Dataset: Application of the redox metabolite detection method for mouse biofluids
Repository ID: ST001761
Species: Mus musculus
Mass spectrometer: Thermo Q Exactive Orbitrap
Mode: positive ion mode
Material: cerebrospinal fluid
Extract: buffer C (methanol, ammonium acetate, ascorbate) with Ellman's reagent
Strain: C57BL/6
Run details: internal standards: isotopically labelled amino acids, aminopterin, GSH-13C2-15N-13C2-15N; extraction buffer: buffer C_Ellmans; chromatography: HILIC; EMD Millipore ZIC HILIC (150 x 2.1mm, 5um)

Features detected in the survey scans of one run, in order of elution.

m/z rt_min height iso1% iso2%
128.070 4.06 2.6e4 - -
138.091 4.06 2.0e4 - -
145.122 4.06 1.9e4 - -
123.080 4.08 3.0e4 - -
115.123 4.08 1.9e4 - -
100.039 4.08 1.8e4 - -
149.060 4.11 3.7e4 - -
185.117 4.11 2.9e4 - -
137.025 4.11 1.8e4 - -
232.081 4.13 3.0e4 - -
124.097 4.13 2.6e4 - -
230.139 4.13 2.4e4 - -
277.237 4.13 2.3e4 - -
275.163 4.13 2.0e4 - -
145.170 4.13 1.8e4 - -
191.067 4.16 5.4e4 - -
200.172 4.16 2.1e4 - -
177.112 4.16 1.9e4 - -
830.901 4.18 3.9e4 - -
122.060 4.18 3.6e4 - -
172.060 4.18 2.6e4 - -
103.751 4.18 2.3e4 - -
199.133 4.18 2.0e4 - -
226.097 4.20 3.5e4 - -
314.146 4.20 2.3e4 - -
413.910 4.23 7.0e4 - -
350.986 4.23 6.6e4 - -
253.179 4.23 3.9e4 - -
223.063 4.23 2.9e4 - -
129.091 4.23 2.2e4 - -
116.016 4.23 1.9e4 - -
144.175 4.23 1.8e4 - -
120.089 4.23 1.7e4 - -
80.049 4.23 1.6e4 - -
177.054 4.25 4.3e4 - -
118.068 4.25 3.2e4 - -
74.060 4.25 3.0e4 - -
185.153 4.25 2.7e4 - -
180.159 4.25 2.6e4 - -
395.993 4.25 2.5e4 - -
